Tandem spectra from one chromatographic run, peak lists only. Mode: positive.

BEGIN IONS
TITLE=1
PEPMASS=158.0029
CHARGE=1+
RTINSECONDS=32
78.9977 22
97.0081 58
106.9923 91
111.9687 16
125.0027 100
129.9790 4
158.0028 3
END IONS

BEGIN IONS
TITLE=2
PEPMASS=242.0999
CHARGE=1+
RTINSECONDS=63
86.0605 2
108.0815 1
110.0603 2
112.0762 2
124.0753 2
136.0746 2
140.0702 1
152.0705 2
168.0653 2
179.1063 2
182.0798 2
182.1173 3
196.0955 1
196.1330 2
201.0744 2
207.1017 1
210.0737 2
210.1118 2
224.0909 3
224.1287 3
224.1648 2
242.0992 100
END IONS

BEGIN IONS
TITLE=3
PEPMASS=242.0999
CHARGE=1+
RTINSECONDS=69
93.0702 1
95.0487 1
110.0605 2
124.0758 1
141.0657 2
150.0913 1
164.0701 2
168.1017 1
178.0858 3
179.1064 1
182.0811 2
182.1166 2
182.1543 1
196.0960 1
196.1328 3
197.0911 1
206.1180 2
224.0903 2
224.1293 3
224.1633 1
225.0892 2
242.0994 100
END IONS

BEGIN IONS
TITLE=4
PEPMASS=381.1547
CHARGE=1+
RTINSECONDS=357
171.1170 47
173.0963 48
199.1120 51
201.0914 55
215.1068 74
229.0863 53
229.1223 65
243.1015 88
257.1172 85
261.1113 54
271.0973 52
275.1283 59
285.1125 69
289.1086 48
303.1236 100
317.1396 56
321.1374 50
331.1183 72
335.1502 49
349.1331 81
363.1393 59
381.1531 92
END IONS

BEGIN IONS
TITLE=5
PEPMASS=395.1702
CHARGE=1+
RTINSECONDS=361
157.1013 51
201.0909 59
215.1070 65
229.0863 51
229.1221 77
239.1071 54
243.1016 64
243.1377 52
257.1177 80
271.1331 81
285.1128 62
289.1443 57
299.1283 75
303.1245 63
317.1391 100
331.1545 55
345.1342 69
359.1494 52
361.1646 50
363.1501 79
377.1608 83
395.1743 93
END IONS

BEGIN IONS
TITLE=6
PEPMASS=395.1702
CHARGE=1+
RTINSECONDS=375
173.0962 44
201.0912 51
211.1123 48
215.1068 67
229.1221 68
239.1075 48
243.1009 56
243.1379 53
257.1177 88
271.1334 70
275.1288 49
285.1129 67
289.1440 46
299.1286 87
303.1245 53
317.1392 100
331.1546 53
335.1516 54
345.1344 61
363.1482 65
377.1586 76
395.1741 87
END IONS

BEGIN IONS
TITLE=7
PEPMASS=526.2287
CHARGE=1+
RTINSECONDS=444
269.1170 48
283.1335 44
293.1174 46
295.1325 43
297.1125 43
311.1280 55
325.1072 41
325.1436 50
329.1392 46
339.1227 53
353.1385 57
357.1337 50
371.1491 65
381.1324 55
399.1412 82
413.1554 55
417.1568 51
427.1320 42
431.1691 87
459.1569 64
477.1787 100
491.1868 56
END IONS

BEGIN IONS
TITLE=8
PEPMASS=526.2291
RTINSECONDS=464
189.0913 45
211.1124 45
227.1080 47
283.1331 52
293.1172 51
297.1129 69
311.1287 48
321.1122 46
325.1441 59
339.1232 80
353.1390 47
357.1335 59
367.1160 49
371.1490 65
399.1407 89
413.1532 45
413.1987 46
417.1533 66
431.1678 77
459.1552 91
477.1722 100
491.1836 54
END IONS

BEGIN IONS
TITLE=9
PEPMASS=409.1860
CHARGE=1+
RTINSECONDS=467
201.0913 47
211.1120 65
215.1069 54
225.1274 60
229.1223 69
239.1074 44
243.1017 56
243.1381 61
253.1227 72
257.0811 43
257.1170 68
271.1332 90
285.1127 47
285.1488 61
289.1437 54
299.1284 100
303.1593 44
313.1438 63
317.1387 81
331.1543 92
359.1491 66
377.1620 66
END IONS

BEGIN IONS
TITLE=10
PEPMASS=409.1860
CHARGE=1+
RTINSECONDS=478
173.0964 42
197.0965 50
211.1122 55
215.1070 48
225.1280 49
229.1224 66
239.1072 58
243.1019 49
243.1385 58
253.1223 51
257.1175 77
271.1334 100
285.1128 52
285.1493 56
289.1442 55
299.1285 86
313.1439 56
317.1393 92
331.1546 94
349.1654 48
359.1493 67
377.1606 67
END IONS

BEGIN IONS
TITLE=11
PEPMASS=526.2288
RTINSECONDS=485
241.1235 44
269.1175 51
283.1333 46
297.1125 42
311.1278 58
325.1437 41
339.1228 60
343.1541 41
353.1395 47
353.1741 45
357.1328 47
371.1484 60
399.1389 81
413.2044 43
417.1522 53
427.1299 43
431.1639 68
445.1426 43
459.1516 52
459.2047 48
477.1704 100
491.2390 51
END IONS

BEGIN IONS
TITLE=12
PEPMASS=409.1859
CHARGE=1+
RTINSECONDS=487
201.0912 49
211.1122 63
215.1071 57
225.1276 55
229.0867 49
229.1221 73
239.1073 59
243.1017 48
243.1386 53
253.1227 59
257.1171 89
271.1332 93
285.1127 58
285.1487 58
289.1437 54
299.1283 100
313.1438 63
317.1388 92
331.1544 98
349.1648 51
359.1491 74
377.1595 77
END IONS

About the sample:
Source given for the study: environmental samples
MS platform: Q Exactive
Preparation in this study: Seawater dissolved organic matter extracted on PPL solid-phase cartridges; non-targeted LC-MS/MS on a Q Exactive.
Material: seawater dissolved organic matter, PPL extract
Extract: PPL solid-phase extraction
Setting: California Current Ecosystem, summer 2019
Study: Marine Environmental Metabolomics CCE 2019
